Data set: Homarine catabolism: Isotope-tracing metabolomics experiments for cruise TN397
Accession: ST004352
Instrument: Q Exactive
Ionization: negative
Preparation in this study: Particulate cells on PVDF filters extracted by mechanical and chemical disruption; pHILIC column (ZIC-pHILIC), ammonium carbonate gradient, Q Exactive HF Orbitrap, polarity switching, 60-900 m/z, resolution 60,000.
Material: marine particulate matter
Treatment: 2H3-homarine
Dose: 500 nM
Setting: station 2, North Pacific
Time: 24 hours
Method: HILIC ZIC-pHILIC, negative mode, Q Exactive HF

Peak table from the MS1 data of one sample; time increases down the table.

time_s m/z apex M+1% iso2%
6 164.0458 5.1e5 - -
6 140.0456 4.9e5 - -
6 84.0079 4.9e5 - -
6 100.0392 4.9e5 - -
6 175.0618 4.8e5 - -
6 150.0300 4.7e5 - -
6 166.0614 4.6e5 - -
6 127.0502 4.4e5 - -
6 112.9982 4.3e5 - -
6 67.0289 4.1e5 - -
6 87.0188 4.1e5 - -
6 138.0299 4.1e5 - -
6 120.0193 4.0e5 - -
6 139.0504 3.9e5 - -
6 161.0461 3.9e5 - -
6 128.0343 3.9e5 - -
6 84.0192 3.9e5 - -
6 110.0236 3.9e5 - -
6 116.0243 3.7e5 - -
6 88.0028 3.7e5 - -
6 101.0233 3.7e5 - -
6 146.0351 3.6e5 - -
6 112.0393 3.6e5 - -
6 149.0459 3.5e5 - -
6 160.0508 3.4e5 - -
6 98.0348 3.4e5 - -
6 101.0345 3.4e5 - -
6 85.0395 3.4e5 - -
6 133.0397 3.3e5 - -
6 126.0298 3.1e5 - -
6 129.0295 3.0e5 - -
6 151.0504 2.9e5 - -
6 178.0616 2.9e5 - -
6 115.0138 2.5e5 - -
6 112.0029 2.5e5 - -
6 187.0620 2.5e5 - -
6 193.0726 2.5e5 - -
6 179.0568 2.4e5 - -
6 135.0554 2.4e5 - -
6 173.0463 2.3e5 - -
6 124.0869 2.3e5 - -
6 104.0243 2.2e5 - -
6 191.0569 2.2e5 - -
6 154.0614 2.2e5 - -
6 137.0459 2.2e5 - -
6 99.0553 2.0e5 - -
6 96.0192 1.8e5 - -
6 116.0342 1.8e5 - -
6 89.0232 1.8e5 - -
6 126.0186 1.8e5 - -
6 135.0302 1.6e5 - -
6 127.0139 1.6e5 - -
6 132.0193 1.6e5 - -
6 174.0666 1.5e5 - -
6 147.0303 1.4e5 - -
6 112.0142 1.4e5 - -
6 165.0408 1.4e5 - -
6 115.0502 1.2e5 - -
6 94.0399 1.2e5 - -
6 188.0572 1.1e5 - -
6 124.0394 8.6e4 - -
6 176.0572 7.8e4 - -
6 143.0704 7.8e4 - -
6 80.0122 7.2e4 - -
6 124.0030 7.1e4 - -
6 108.0080 6.0e4 - -
7 79.0290 2.0e5 - -
7 103.0138 7.3e4 - -
9 98.9657 3.8e5 - -
9 91.0209 3.6e5 - -
9 61.0266 9.8e4 - -
9 199.0733 9.5e4 - -
9 191.0933 8.6e4 - -
9 110.0712 8.0e4 - -
9 143.0353 7.8e4 - -
9 248.7654 5.6e4 - -
10 117.0181 2.2e5 - -
10 134.8936 1.2e5 - -
10 211.9462 9.2e4 - -
10 273.0765 6.2e4 - -
10 169.0510 6.1e4 - -
12 61.1153 2.7e5 - -
12 210.9495 6.8e4 - -
12 62.9842 6.8e4 - -
12 336.3275 6.7e4 - -
13 156.0559 8.4e4 - -
13 229.0844 5.2e4 - -
15 61.0269 1.0e5 - -
16 91.0389 5.7e4 - -
17 61.0012 3.8e5 - -
17 108.0447 4.6e4 - -
19 336.3276 6.7e4 - -
20 105.9823 7.2e4 - -
20 246.0572 5.7e4 - -
20 136.9475 5.5e4 - -
21 61.0175 5.4e5 - -
21 61.9694 7.2e4 - -
21 134.0461 5.2e4 - -
22 248.7656 8.5e4 - -
22 221.1543 4.6e4 - -
23 61.0006 5.8e5 - -
23 84.0191 1.7e5 - -
23 169.0512 8.4e4 - -
23 114.9351 8.0e4 - -
23 94.0035 7.3e4 - -
23 126.0298 4.9e4 - -
24 215.0738 2.0e5 - -
24 68.0242 1.1e5 - -
24 473.2828 6.4e4 - -
24 227.0568 4.9e4 - -
24 157.0149 5.2e5 - -
24 210.0591 2.7e5 - -
24 214.0804 1.5e5 - -
24 93.0195 9.7e4 - -
24 239.1399 9.0e4 - -
24 170.9960 6.4e4 - -
24 99.0076 6.0e4 - -
24 227.2016 5.7e4 - -
25 199.1698 6.4e4 - -
26 95.9749 7.7e4 - -
26 218.1045 7.2e4 - -
28 213.0734 1.6e5 - -
28 99.0440 6.8e4 - -
28 129.0295 6.2e4 - -
28 135.0189 5.5e4 - -
29 138.0663 2.9e5 - -
29 184.0622 1.4e5 - -
29 146.0350 1.4e5 - -
29 225.0890 1.3e5 - -
29 61.0359 1.2e5 - -
29 61.0271 1.1e5 - -
29 176.0571 9.4e4 - -
29 176.0822 8.5e4 - -
29 110.0712 8.4e4 - -
29 179.0568 7.5e4 - -
29 178.0727 5.0e4 - -
29 119.0478 4.9e4 - -
29 170.0464 4.5e4 - -
30 157.0512 4.4e5 - -
30 186.0779 3.5e5 - -
30 89.0133 2.8e5 - -
30 146.0714 2.4e5 - -
30 173.0824 2.2e5 - -
30 144.0557 2.1e5 - -
30 198.0781 2.1e5 - -
30 185.0826 1.6e5 - -
30 174.0778 1.6e5 - -
30 216.0887 1.4e5 - -
30 154.0864 1.1e5 - -
30 134.0588 1.1e5 - -
30 201.0776 1.1e5 - -
30 149.0823 1.0e5 - -
30 156.0559 9.3e4 - -
30 109.0508 8.5e4 - -
30 228.0887 8.4e4 - -
30 129.0547 7.0e4 - -
30 243.0996 6.6e4 - -
30 99.0552 6.2e4 - -
30 196.0625 4.4e4 - -
30 283.6371 4.2e4 - -
31 159.0668 5.1e5 - -
31 162.0665 2.9e5 - -
31 177.0775 2.7e5 - -
31 161.0460 1.9e5 - -
31 213.0889 1.3e5 - -
31 117.0198 1.2e5 - -
31 211.0733 1.0e5 - -
31 203.0933 9.7e4 - -
31 204.0885 8.7e4 - -
31 96.0443 7.1e4 - -
31 137.0539 6.3e4 - -
31 147.0555 5.2e4 - -
31 154.0614 4.8e4 - -
32 116.9333 5.3e4 - -
33 187.0732 7.7e4 - -
34 158.0074 3.3e5 - -
34 112.0393 7.8e4 - -
35 116.9274 2.9e5 - -
35 98.0348 1.5e5 - -
35 68.0242 9.1e4 - -
35 215.0684 6.3e4 - -
35 102.0549 2.1e5 - -
35 238.1276 7.5e4 - -
36 117.0910 8.9e4 - -
36 122.0237 5.7e4 - -
37 61.0173 5.8e5 - -
37 248.7663 8.1e4 - -
40 157.0113 8.0e4 - -
40 96.0192 6.4e4 - -
40 80.0242 5.5e4 - -
41 227.2016 4.4e4 - -
42 142.0401 1.1e5 - -
42 149.0824 7.3e4 - -
42 139.0615 4.9e4 - -
43 61.0361 1.1e5 - -
44 61.0052 6.8e4 - -
45 117.0197 1.2e5 - -
45 213.0891 1.1e5 - -
45 201.0889 7.4e4 - -
45 110.0712 6.7e4 - -
